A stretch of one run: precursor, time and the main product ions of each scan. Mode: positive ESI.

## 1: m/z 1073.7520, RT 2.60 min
Product m/z = 239.046; 295.109; 337.024; 393.086; 413.058; 437.190; 469.118; 524.371; 525.180; 550.385; 579.389; 581.243; 582.252; 637.305; 1073.750
Intensity = 16; 10; 154; 174; 16; 12; 115; 61; 488; 64; 12; 999; 13; 388; 966

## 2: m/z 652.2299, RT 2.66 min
Product m/z = 119.087; 133.065; 135.078; 173.105; 184.072; 199.110; 235.149; 237.167; 263.126; 307.119; 397.204; 411.177; 413.320; 531.272; 558.484; 576.334; 576.400; 579.233; 581.232; 635.292; 637.302
Intensity = 29; 11; 11; 17; 101; 16; 12; 10; 117; 17; 63; 31; 38; 999; 15; 310; 111; 27; 20; 126; 29

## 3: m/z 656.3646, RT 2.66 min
Product m/z = 394.088; 526.183; 527.186; 581.242; 582.245; 583.248; 637.304; 638.307; 639.309
Intensity = 11; 34; 63; 15; 96; 337; 34; 60; 999

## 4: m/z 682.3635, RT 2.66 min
Product m/z = 525.177; 581.241; 637.303; 659.285; 680.178; 682.361
Intensity = 13; 76; 166; 277; 6; 999

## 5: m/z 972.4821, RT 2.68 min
Product m/z = 525.179; 581.242; 582.246; 635.264; 637.303; 638.311; 654.330; 655.335; 724.409; 972.482
Intensity = 20; 167; 24; 14; 999; 207; 364; 52; 18; 261

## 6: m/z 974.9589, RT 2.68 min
Product m/z = 525.180; 581.241; 582.244; 637.304; 638.307; 639.310; 640.312; 641.315; 654.330; 655.335; 656.337; 657.337; 659.286; 660.288; 972.480; 972.983; 974.960
Intensity = 19; 179; 35; 999; 198; 71; 36; 11; 128; 33; 19; 10; 423; 54; 29; 12; 215

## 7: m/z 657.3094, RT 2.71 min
Product m/z = 184.073; 525.181; 526.185; 527.186; 528.189; 538.387; 581.243; 582.246; 583.249; 584.252; 616.178; 637.306; 638.309; 639.313; 640.316; 654.331; 655.335
Intensity = 19; 17; 18; 35; 48; 75; 73; 52; 97; 277; 17; 189; 147; 65; 999; 23; 19

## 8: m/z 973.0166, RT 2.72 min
Product m/z = 525.180; 581.243; 582.247; 637.305; 638.311; 639.314; 640.314; 654.333; 655.337; 657.313
Intensity = 15; 122; 52; 999; 522; 43; 11; 271; 146; 13

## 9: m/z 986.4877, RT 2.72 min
Product m/z = 525.180; 581.242; 582.245; 637.305; 638.308; 639.311; 654.331; 655.335; 659.287; 660.288; 675.260; 676.263; 682.364; 683.365; 972.985; 973.489; 986.498
Intensity = 23; 206; 63; 999; 334; 23; 135; 23; 24; 14; 19; 19; 565; 61; 80; 15; 25

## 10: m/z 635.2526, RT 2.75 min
Product m/z = 102.129; 104.072; 119.085; 184.072; 184.095; 185.076; 353.267; 354.277; 373.227; 412.198; 419.191; 493.217; 500.155; 515.313; 531.271; 532.280; 553.255; 557.149; 558.161; 559.158; 562.164; 568.258; 571.185; 573.175; 573.196; 575.230; 575.272; 575.296; 579.230; 600.435; 616.175; 616.197; 617.179; 618.185; 618.395; 618.444
Intensity = 35; 43; 32; 196; 21; 32; 22; 54; 45; 31; 47; 26; 95; 44; 40; 134; 999; 64; 55; 27; 46; 37; 37; 92; 37; 79; 28; 28; 51; 19; 153; 34; 230; 988; 19; 96

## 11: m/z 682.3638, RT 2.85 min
Product m/z = 119.081; 133.061; 263.127; 325.269; 397.192; 397.222; 411.184; 525.180; 531.275; 531.309; 556.224; 559.153; 560.062; 568.213; 576.345; 581.243; 589.328; 618.177; 618.200; 618.332; 618.372; 618.398; 622.343; 628.367; 630.232; 630.380; 630.493; 630.941; 637.304; 640.199; 678.204; 682.364
Intensity = 6; 8; 28; 6; 25; 13; 16; 29; 240; 17; 14; 17; 9; 6; 43; 90; 159; 142; 41; 16; 123; 10; 27; 7; 7; 390; 10; 13; 210; 58; 16; 999

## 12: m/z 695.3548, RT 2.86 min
Product m/z = 59.062; 393.098; 397.194; 525.180; 531.276; 559.196; 580.535; 581.244; 589.316; 589.343; 618.171; 618.191; 618.208; 618.322; 618.389; 622.317; 622.352; 630.376; 630.418; 637.305; 637.329; 640.199; 654.173; 660.419; 682.363; 682.449; 687.588; 695.358
Intensity = 193; 30; 17; 87; 112; 35; 24; 121; 14; 61; 21; 12; 37; 25; 41; 17; 17; 140; 13; 218; 21; 32; 38; 17; 999; 77; 17; 919

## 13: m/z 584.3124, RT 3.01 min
Product m/z = 131.047; 131.086; 159.079; 175.013; 219.171; 225.042; 225.061; 227.044; 231.077; 253.122; 285.003; 287.005; 299.065; 301.059; 327.197; 355.069; 356.061; 357.068; 371.106; 371.228; 372.108; 373.102; 420.183; 483.190; 496.340; 539.254; 539.292; 554.260; 554.425; 556.265; 556.341; 556.359; 556.439; 556.468; 556.493; 584.312
Intensity = 20; 30; 223; 45; 15; 18; 18; 30; 73; 52; 17; 28; 29; 34; 14; 72; 14; 75; 78; 84; 21; 102; 16; 138; 85; 999; 15; 855; 18; 169; 29; 24; 100; 21; 18; 568

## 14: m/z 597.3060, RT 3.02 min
Product m/z = 59.062; 88.113; 159.079; 175.016; 219.169; 231.080; 253.117; 269.127; 371.101; 371.225; 373.086; 403.207; 455.137; 473.154; 483.194; 498.259; 506.217; 535.199; 537.207; 537.277; 537.295; 539.252; 544.481; 554.253; 555.295; 562.492; 584.189; 584.208; 584.241; 584.307; 584.356; 584.377; 584.425; 584.455; 584.489; 597.309
Intensity = 232; 8; 102; 7; 8; 30; 30; 36; 73; 6; 42; 44; 204; 21; 96; 21; 21; 15; 7; 140; 24; 553; 22; 376; 15; 82; 23; 63; 15; 450; 23; 76; 89; 38; 8; 999

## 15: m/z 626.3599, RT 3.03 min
Product m/z = 88.113; 133.067; 161.134; 165.089; 263.129; 397.201; 432.396; 433.382; 500.166; 506.302; 531.275; 559.159; 559.180; 573.324; 597.312; 597.451; 608.418; 609.386; 609.431; 618.182; 618.377; 618.471; 626.360
Intensity = 101; 12; 13; 19; 24; 21; 16; 67; 14; 12; 195; 39; 30; 27; 77; 16; 16; 13; 43; 689; 999; 19; 446

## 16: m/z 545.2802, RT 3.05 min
Product m/z = 119.085; 133.065; 165.031; 183.041; 229.001; 235.146; 261.112; 263.127; 307.118; 361.089; 379.109; 397.200; 411.180; 433.796; 435.168; 531.272; 545.276
Intensity = 71; 37; 29; 105; 195; 14; 11; 104; 32; 10; 68; 76; 57; 12; 562; 999; 202

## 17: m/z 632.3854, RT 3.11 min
Product m/z = 88.112; 102.128; 141.019; 165.090; 196.031; 219.174; 341.124; 382.171; 414.198; 429.372; 431.388; 435.172; 498.154; 500.122; 531.276; 533.279; 545.161; 545.283; 556.154; 570.174; 570.221; 571.178; 573.161; 574.380; 574.402; 587.327; 607.422; 614.162; 615.185; 616.175; 616.208; 624.445
Intensity = 23; 48; 12; 291; 14; 23; 11; 25; 25; 27; 999; 50; 34; 11; 17; 19; 17; 17; 16; 44; 10; 29; 20; 16; 15; 19; 135; 40; 44; 96; 12; 541

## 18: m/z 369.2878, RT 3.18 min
Product m/z = 233.239; 235.245; 253.251; 271.262; 313.311; 327.219; 327.289; 345.298; 351.305; 362.323; 369.286
Intensity = 9; 17; 121; 36; 9; 10; 831; 398; 43; 35; 999

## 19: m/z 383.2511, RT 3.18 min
Product m/z = 81.071; 149.130; 247.240; 253.250; 323.223; 327.288; 327.318; 340.148; 341.237; 342.238; 343.239; 345.298; 351.301; 355.250; 359.246; 359.280; 362.330; 369.190; 369.288; 369.328; 377.253; 383.253
Intensity = 18; 15; 14; 54; 233; 433; 18; 17; 999; 13; 11; 169; 30; 23; 639; 11; 38; 27; 973; 17; 39; 830

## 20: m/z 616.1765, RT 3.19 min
Product m/z = 203.140; 219.173; 498.146; 498.276; 515.308; 557.161; 574.380; 580.375; 597.398; 597.447; 614.197; 614.234; 616.176
Intensity = 10; 388; 13; 7; 11; 95; 38; 25; 144; 8; 8; 5; 999

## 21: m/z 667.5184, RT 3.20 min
Product m/z = 219.174; 309.210; 323.224; 327.220; 341.234; 345.229; 359.247; 383.249; 497.143; 498.150; 557.161; 597.397; 607.494; 616.176; 616.345; 616.459; 625.512; 667.516
Intensity = 16; 18; 21; 74; 77; 50; 50; 26; 12; 25; 202; 46; 106; 999; 48; 13; 12; 778

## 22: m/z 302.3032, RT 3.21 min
Product m/z = 137.136; 203.176; 219.082; 267.203; 267.227; 285.245
Intensity = 547; 999; 691; 573; 764; 592

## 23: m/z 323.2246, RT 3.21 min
Product m/z = 56.967; 71.954; 127.088; 180.079; 261.134; 263.154; 302.167; 302.307; 323.224
Intensity = 168; 114; 101; 90; 145; 36; 58; 758; 999

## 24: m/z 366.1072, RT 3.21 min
Product m/z = 101.058; 123.137; 149.025; 249.191; 283.136; 283.182; 285.246; 302.303; 323.213; 323.238; 341.234; 349.219; 359.247
Intensity = 16; 17; 19; 50; 13; 26; 13; 82; 85; 14; 950; 117; 999

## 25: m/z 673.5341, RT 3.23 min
Product m/z = 146.980; 315.232; 328.202; 329.242; 332.202; 341.301; 367.282; 389.261; 485.263; 487.279; 518.324; 520.335; 544.340; 544.643; 546.351; 546.418; 613.510; 614.189; 631.510; 638.167; 673.533
Intensity = 16; 11; 15; 999; 13; 36; 156; 55; 10; 312; 11; 17; 56; 12; 604; 21; 19; 16; 40; 11; 533

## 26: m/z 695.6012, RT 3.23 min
Product m/z = 59.061; 329.242; 350.199; 350.305; 351.307; 367.284; 369.318; 389.262; 487.278; 544.340; 546.349; 580.535; 613.490; 614.181; 631.507; 656.182; 673.211; 673.530; 695.599
Intensity = 12; 474; 12; 29; 999; 62; 15; 19; 50; 12; 169; 33; 10; 25; 18; 13; 13; 207; 268

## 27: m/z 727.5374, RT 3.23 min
Product m/z = 309.211; 323.227; 327.221; 329.241; 341.237; 345.231; 350.304; 351.307; 359.248; 383.248; 401.258; 443.267; 461.275; 487.284; 546.359; 580.544; 607.497; 625.510; 667.518; 673.537; 685.517; 685.541; 695.359; 695.463; 695.598; 727.541
Intensity = 16; 11; 57; 32; 54; 50; 13; 332; 34; 63; 20; 222; 14; 10; 21; 11; 72; 15; 999; 35; 11; 21; 28; 11; 92; 122

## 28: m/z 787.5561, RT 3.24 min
Product m/z = 184.072; 309.212; 327.220; 341.235; 345.230; 351.307; 359.245; 383.247; 383.262; 383.284; 401.259; 443.268; 461.277; 607.496; 635.487; 667.517; 668.528; 685.527; 695.603; 725.563; 727.466; 727.539; 787.559
Intensity = 26; 13; 124; 80; 136; 49; 57; 56; 12; 13; 45; 511; 24; 94; 13; 999; 16; 29; 40; 16; 25; 180; 472

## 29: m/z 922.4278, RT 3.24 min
Product m/z = 184.074; 327.223; 341.239; 345.232; 359.247; 383.245; 387.286; 401.257; 443.267; 461.282; 503.330; 521.143; 594.173; 607.491; 612.177; 626.160; 635.481; 635.504; 638.153; 653.496; 655.190; 656.170; 667.516; 685.541; 695.607; 727.449; 727.499; 727.539; 787.414; 787.468; 787.558; 787.630; 922.432
Intensity = 10; 50; 12; 45; 10; 24; 7; 24; 189; 15; 8; 21; 31; 15; 19; 15; 9; 9; 44; 30; 6; 628; 223; 15; 9; 9; 7; 91; 7; 8; 218; 7; 999

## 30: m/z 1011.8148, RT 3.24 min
Product m/z = 327.219; 345.229; 383.250; 401.257; 443.266; 498.154; 521.140; 594.169; 626.158; 635.500; 644.176; 653.508; 655.166; 656.168; 667.518; 668.513; 670.206; 685.523; 685.545; 727.541; 727.584; 787.441; 787.547; 787.592; 919.467; 922.428; 922.576; 951.794; 1008.550; 1011.812
Intensity = 15; 18; 17; 31; 43; 10; 32; 39; 32; 21; 13; 27; 16; 751; 830; 23; 9; 23; 11; 123; 15; 9; 49; 17; 19; 740; 17; 42; 16; 999

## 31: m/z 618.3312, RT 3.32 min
Product m/z = 88.112; 367.281; 545.158; 558.155; 558.408; 559.166; 601.336; 616.199; 618.328
Intensity = 5; 376; 6; 8; 15; 69; 8; 6; 999

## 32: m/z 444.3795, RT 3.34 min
Product m/z = 58.903; 59.063; 59.086; 165.088; 184.170; 185.121; 203.133; 264.232; 275.234; 278.249; 278.265; 289.285; 317.282; 317.316; 327.220; 328.219; 328.230; 334.175; 334.279; 334.308; 334.346; 335.122; 341.233; 341.252; 342.239; 345.230; 346.233; 358.016; 359.252; 360.247; 373.260; 384.249; 399.247; 426.355; 427.301; 444.379
Intensity = 10; 869; 15; 13; 15; 18; 14; 11; 28; 11; 17; 28; 187; 20; 24; 12; 18; 85; 31; 244; 18; 18; 12; 19; 124; 19; 77; 13; 19; 85; 13; 44; 76; 21; 48; 999

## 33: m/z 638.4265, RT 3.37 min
Product m/z = 59.062; 165.030; 184.073; 203.142; 219.173; 353.190; 354.186; 393.083; 494.270; 515.308; 524.312; 526.186; 526.216; 552.403; 574.384; 580.365; 580.412; 581.275; 582.245; 582.283; 597.235; 597.317; 597.399; 638.422
Intensity = 107; 53; 32; 29; 999; 88; 90; 28; 32; 92; 33; 28; 60; 37; 99; 26; 76; 57; 103; 288; 22; 52; 848; 469

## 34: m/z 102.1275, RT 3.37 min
Product m/z = 60.047; 60.082; 102.129
Intensity = 999; 256; 822

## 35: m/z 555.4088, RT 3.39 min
Product m/z = 104.106; 104.114; 105.109; 163.144; 165.089; 177.093; 184.071; 185.075; 186.077; 301.133; 367.260; 371.117; 391.285; 403.351; 403.389; 413.266; 413.296; 427.352; 431.192; 431.238; 431.261; 431.389; 445.368; 463.227; 463.262; 463.296; 463.343; 463.376; 537.396; 553.628; 555.413
Intensity = 26; 7; 20; 8; 17; 35; 139; 40; 96; 11; 19; 13; 7; 7; 13; 281; 26; 20; 21; 26; 14; 58; 125; 21; 14; 36; 7; 89; 77; 31; 999

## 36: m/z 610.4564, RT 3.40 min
Product m/z = 184.072; 200.239; 258.104; 295.228; 531.234; 531.280; 531.318; 534.383; 534.414; 552.402; 560.406; 565.249; 578.417; 590.355; 590.454; 610.451
Intensity = 151; 28; 10; 11; 15; 92; 41; 52; 11; 874; 89; 124; 999; 716; 12; 156

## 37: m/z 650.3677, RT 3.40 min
Product m/z = 104.106; 184.075; 377.092; 461.208; 505.262; 509.187; 523.278; 531.270; 531.281; 531.292; 534.318; 534.363; 534.389; 552.401; 560.408; 565.239; 565.284; 578.416; 590.235; 590.310; 590.357; 610.178; 610.309; 610.449; 650.369
Intensity = 18; 148; 15; 11; 25; 37; 23; 42; 34; 23; 38; 17; 83; 999; 52; 198; 18; 508; 73; 31; 511; 19; 282; 160; 970

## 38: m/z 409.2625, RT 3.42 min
Product m/z = 57.073; 71.087; 72.089; 113.136; 121.026; 149.022; 150.025; 154.076; 167.033; 168.034; 177.004; 177.015; 177.043; 195.016; 195.054; 195.122; 205.083; 205.107; 209.034; 218.033; 219.056; 219.087; 237.032; 237.065; 237.096; 237.121; 237.170; 251.184; 279.092; 279.153; 279.168; 280.163; 349.242; 366.077; 367.252; 392.285
Intensity = 36; 77; 18; 65; 44; 999; 320; 30; 174; 62; 17; 28; 42; 142; 59; 15; 30; 23; 15; 23; 279; 24; 45; 61; 33; 24; 41; 34; 509; 49; 27; 22; 79; 41; 289; 520

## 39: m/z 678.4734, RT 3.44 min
Product m/z = 184.072; 337.023; 353.186; 393.084; 525.178; 525.210; 581.273; 617.178; 618.180; 637.308; 654.332; 678.467
Intensity = 45; 16; 42; 30; 21; 17; 99; 23; 127; 999; 72; 169

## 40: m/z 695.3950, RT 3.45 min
Product m/z = 59.062; 353.186; 525.215; 580.538; 581.279; 637.339; 665.336; 682.360; 682.454; 693.124
Intensity = 235; 39; 15; 34; 64; 384; 21; 999; 18; 20

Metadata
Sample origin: Mus musculus
Sample: material: plasma; time: 10 months; treatment: maternal control diet, no BPA
Project: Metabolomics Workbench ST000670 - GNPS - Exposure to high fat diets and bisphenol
